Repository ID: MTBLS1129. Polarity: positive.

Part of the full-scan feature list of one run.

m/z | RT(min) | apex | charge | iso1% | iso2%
759.571 | 3.83 | 7.0e3 | - | - | -
315.178 | 3.83 | 3.9e3 | - | - | -
278.027 | 3.83 | 2.9e3 | - | - | -
399.263 | 3.83 | 2.9e3 | - | - | -
478.327 | 3.84 | 3.9e3 | - | - | -
783.559 | 3.84 | 2.3e3 | - | - | -
126.989 | 3.85 | 3.8e3 | - | - | -
762.586 | 3.85 | 2.4e3 | - | - | -
389.249 | 3.85 | 2.4e3 | - | - | -
216.083 | 3.85 | 2.1e3 | - | - | -
398.761 | 3.86 | 6.4e3 | - | - | -
785.585 | 3.86 | 3.1e3 | - | - | -
754.516 | 3.86 | 2.5e3 | - | - | -
788.610 | 3.86 | 2.2e3 | - | - | -
353.232 | 3.86 | 9.6e3 | 1 | 19 | -
409.188 | 3.86 | 3.1e3 | - | - | -
282.903 | 3.86 | 2.8e3 | - | - | -
255.010 | 3.86 | 2.7e3 | - | - | -
393.223 | 3.87 | 5.6e3 | 1 | 24 | -
317.210 | 3.87 | 4.5e3 | - | - | -
335.220 | 3.87 | 2.9e3 | - | - | -
784.990 | 3.87 | 2.3e3 | - | - | -
784.582 | 3.87 | 8.6e3 | - | - | -
970.993 | 3.87 | 5.6e3 | 2 | 75 | -
236.999 | 3.87 | 4.3e3 | - | - | -
970.744 | 3.87 | 2.9e3 | 2 | 184 | -
971.002 | 3.88 | 5.6e3 | 2 | 74 | -
219.896 | 3.88 | 3.1e3 | - | - | -
256.954 | 3.88 | 2.7e3 | - | - | -
810.595 | 3.88 | 2.1e3 | - | - | -
971.241 | 3.88 | 5.1e3 | - | - | -
411.768 | 3.88 | 2.9e3 | - | - | -
732.558 | 3.89 | 2.8e3 | - | - | -
783.570 | 3.91 | 3.2e3 | - | - | -
219.899 | 3.91 | 2.6e3 | - | - | -
279.092 | 3.91 | 7.1e3 | 1 | 26 | -
780.548 | 3.91 | 5.9e3 | - | - | -
974.306 | 3.91 | 3.2e3 | - | - | -
788.617 | 3.91 | 2.7e3 | - | - | -
274.965 | 3.91 | 2.2e3 | - | - | -
